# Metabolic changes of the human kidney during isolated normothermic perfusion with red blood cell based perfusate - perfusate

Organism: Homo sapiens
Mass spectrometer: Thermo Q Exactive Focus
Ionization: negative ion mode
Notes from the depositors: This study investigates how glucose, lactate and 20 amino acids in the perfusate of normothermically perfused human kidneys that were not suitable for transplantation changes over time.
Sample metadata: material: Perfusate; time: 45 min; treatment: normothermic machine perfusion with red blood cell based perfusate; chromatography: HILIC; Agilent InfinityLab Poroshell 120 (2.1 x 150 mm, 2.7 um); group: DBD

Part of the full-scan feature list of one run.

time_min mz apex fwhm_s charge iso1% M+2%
6.23 125.900 3.4e4 3 - - -
6.24 105.019 4.6e4 3 - - -
6.26 125.900 3.3e4 5 - - -
6.27 264.107 4.9e4 40 - - -
6.30 105.019 4.7e4 5 - - -
6.34 127.001 1.4e5 35 - - -
6.36 326.099 1.0e5 41 - - -
6.37 135.092 6.7e4 248 - - -
6.37 89.047 8.1e4 8 - - -
6.38 125.900 3.3e4 5 - - -
6.40 125.900 3.1e4 3 - - -
6.41 155.874 6.8e4 130 - - -
6.44 127.001 1.4e5 7 - - -
6.51 151.040 4.9e4 68 - - -
6.51 125.900 3.0e4 4 - - -
6.53 171.947 8.2e4 97 - - -
6.53 200.061 3.7e4 39 - - -
6.54 247.892 5.7e4 116 - - -
6.54 125.900 3.3e4 5 - - -
6.54 89.002 7.3e4 13 - - -
6.56 105.019 4.5e4 4 - - -
6.56 244.897 4.2e4 107 - - -
6.57 89.047 6.7e4 2 - - -
6.59 164.091 5.2e4 242 - - -
6.59 217.878 4.8e4 117 - - -
6.59 125.900 3.3e4 6 - - -
6.61 201.057 1.3e5 44 - - -
6.64 89.002 5.8e4 3 - - -
6.65 176.983 3.8e4 79 - - -
6.67 137.072 4.7e4 271 - - -
6.67 185.043 3.5e4 33 - - -
6.69 104.043 6.7e4 40 - - -
6.70 105.019 5.1e4 8 - - -
6.72 89.002 5.7e4 12 - - -
6.72 105.019 4.2e4 3 - - -
6.78 105.019 4.6e4 4 - - -
6.83 190.859 9.0e4 171 - - -
6.84 283.103 3.5e4 23 - - -
6.88 283.078 4.0e4 68 - - -
6.89 196.853 3.8e4 77 - - -
6.91 194.856 4.0e4 80 - - -
6.91 187.051 3.1e4 20 - - -
6.92 105.019 4.5e4 4 - - -
6.93 89.047 4.6e4 15 - - -
6.95 195.905 2.2e5 207 - - -
6.98 89.047 3.7e4 4 - - -
7.01 191.858 7.0e4 54 - - -
7.09 554.346 5.7e4 23 1 29 -
7.09 276.077 8.8e4 44 - - -
7.09 382.954 6.2e4 43 - - -
7.09 373.061 5.7e4 52 - - -
7.11 89.047 3.4e4 7 - - -
7.13 89.002 3.7e4 9 - - -
7.16 278.077 3.8e4 43 - - -
7.17 163.840 7.2e4 57 - - -
7.18 164.839 3.5e4 37 - - -
7.21 125.900 3.4e4 6 - - -
7.23 143.991 5.5e4 81 - - -
7.26 162.842 3.8e4 35 - - -
7.32 165.837 6.7e4 58 - - -
7.32 297.079 4.7e4 57 - - -
7.32 125.900 3.3e4 4 - - -
7.33 74.033 3.8e4 107 - - -
7.39 96.986 8.3e4 276 - - -
7.39 319.006 4.8e4 34 - - -
7.39 125.900 3.7e4 5 - - -
7.40 346.025 7.1e4 51 - - -
7.40 119.000 3.2e4 32 - - -
7.41 237.014 3.4e4 49 - - -
7.43 116.972 5.2e4 87 - - -
7.45 125.900 3.3e4 6 - - -
7.46 332.084 1.1e5 64 - - -
7.49 140.986 8.4e4 108 - - -
7.50 127.001 2.5e5 83 - - -
7.53 282.033 3.8e4 37 - - -
7.56 279.981 1.9e5 50 - - -
7.56 283.029 1.3e5 50 - - -
7.56 248.080 3.9e4 14 - - -
7.57 296.991 4.9e4 47 - - -
7.57 280.986 3.7e4 39 - - -
7.58 125.900 3.4e4 10 - - -
7.59 304.977 5.3e4 41 - - -
7.61 286.025 7.6e4 46 - - -
7.61 214.047 4.8e4 134 - - -
7.61 216.981 3.0e4 15 - - -
7.62 119.069 3.4e4 23 - - -
7.64 232.105 4.2e4 28 - - -
7.65 219.034 3.3e4 26 - - -
7.66 153.017 7.7e4 56 - - -
7.67 117.928 2.7e5 268 - - -
7.67 280.978 4.6e4 40 - - -
7.68 71.014 2.7e5 27 - - -
7.69 366.108 1.8e5 31 - - -
7.69 276.986 9.0e4 48 - - -
7.69 374.149 6.8e4 34 - - -
7.69 119.069 3.6e4 11 - - -
7.70 287.082 3.8e4 37 - - -
7.72 224.073 1.2e5 46 - - -
7.72 448.131 4.6e4 43 - - -
7.73 125.900 3.4e4 7 - - -
7.73 368.108 9.2e4 30 - - -
7.73 261.059 7.7e4 56 - - -
7.73 463.093 5.0e4 28 - - -
7.73 381.101 4.9e4 37 - - -
7.74 149.045 1.8e5 57 - - -
7.74 118.927 6.7e4 119 - - -
7.75 218.033 1.6e5 50 - - -
7.75 125.024 6.0e4 55 - - -
7.75 247.124 4.4e4 46 - - -
7.76 105.989 3.7e4 122 - - -
7.76 264.072 2.4e5 42 - - -
7.78 124.066 6.8e4 52 - - -
7.78 168.089 3.4e4 49 - - -
7.79 71.014 2.7e5 2 - - -
7.80 366.163 8.7e4 27 - - -
7.80 283.068 3.2e4 19 - - -
7.81 249.095 2.7e5 46 - - -
7.81 360.122 1.1e5 29 - - -
7.82 205.052 5.1e4 49 - - -
7.84 547.168 3.2e4 24 - - -
7.85 125.900 4.0e4 8 - - -
7.85 119.001 3.6e4 23 - - -
7.87 85.029 9.0e4 67 - - -
7.87 321.080 1.5e5 42 - - -
7.87 245.114 3.5e4 43 - - -
7.89 162.049 8.5e4 54 - - -
7.89 185.093 8.2e4 58 - - -
7.89 267.072 5.4e4 39 - - -
7.90 112.985 2.7e5 5 - - -
7.91 125.900 4.1e4 4 - - -
7.91 144.038 5.1e4 48 - - -
7.92 370.124 2.1e5 39 - - -
7.93 181.138 3.7e4 10 - - -
7.94 344.134 1.0e5 21 1 19 -
7.94 167.083 4.9e4 54 - - -
7.95 159.939 2.0e5 100 - - -
7.95 241.082 1.0e5 36 - - -
7.96 131.035 2.0e5 60 - - -
7.96 347.083 6.0e4 10 - - -
7.96 306.993 1.1e5 49 - - -
7.96 187.051 3.7e4 52 - - -
7.97 182.032 2.7e5 17 - - -
7.97 335.049 1.4e5 11 - - -
7.97 230.016 1.3e5 14 - - -
7.97 166.013 1.1e5 15 - - -
7.97 125.900 5.8e4 4 - - -
7.97 251.998 6.1e4 11 - - -
7.97 181.008 5.1e4 11 - - -
7.97 305.996 3.8e4 17 - - -
7.98 165.005 1.7e5 20 - - -
7.98 266.946 1.0e5 12 - - -
7.98 102.028 3.4e4 42 - - -
7.98 249.024 3.2e4 16 - - -
7.99 125.900 6.3e4 6 - - -
8.00 168.018 6.3e4 15 - - -
8.00 156.944 5.4e4 47 - - -
8.02 161.935 5.2e4 68 - - -
8.02 147.946 4.4e4 22 - - -
8.02 189.003 3.0e4 14 - - -
8.03 72.993 4.1e4 52 - - -
8.04 362.138 4.2e4 29 - - -
8.05 123.902 1.8e5 69 - - -
8.05 255.072 3.3e4 21 - - -
8.06 376.164 9.7e4 48 - - -
8.06 229.144 1.5e5 9 - - -
8.06 125.900 6.0e4 5 - - -
8.06 281.099 4.6e4 11 - - -
8.07 147.066 1.9e5 28 - - -
8.08 164.064 3.0e4 7 - - -
8.09 181.005 7.8e4 8 - - -
8.09 152.995 6.8e4 16 - - -
8.09 119.000 4.0e4 22 - - -
8.09 159.886 3.2e4 22 - - -
8.10 71.014 2.4e5 4 - - -
8.10 218.103 2.1e5 12 1 11 -
8.10 156.912 6.1e4 84 - - -
8.10 221.049 4.7e4 26 - - -
8.10 349.099 1.5e5 17 - - -
8.10 257.087 4.4e4 17 - - -
8.11 299.007 1.8e5 38 - - -
8.11 184.079 3.5e4 27 - - -
8.13 181.009 6.5e4 3 - - -
8.13 125.900 6.4e4 2 - - -
8.13 272.106 5.7e4 13 - - -
8.13 207.139 3.3e4 55 - - -
8.13 119.001 3.1e4 3 - - -
8.14 323.095 1.1e5 30 - - -
8.14 278.092 5.6e4 38 - - -
8.14 361.134 2.7e5 31 - - -
8.15 125.900 5.9e4 2 - - -
8.16 181.136 8.9e4 4 - - -
8.17 75.009 1.6e5 26 - - -
8.17 267.091 5.0e4 24 - - -
8.18 383.116 3.5e4 13 - - -
8.20 71.014 2.4e5 5 - - -
8.21 246.071 1.7e5 29 - - -
8.21 160.061 1.2e5 14 - - -
8.21 468.157 5.9e4 23 - - -
8.21 364.154 4.2e4 15 - - -
8.21 342.140 3.1e4 11 - - -
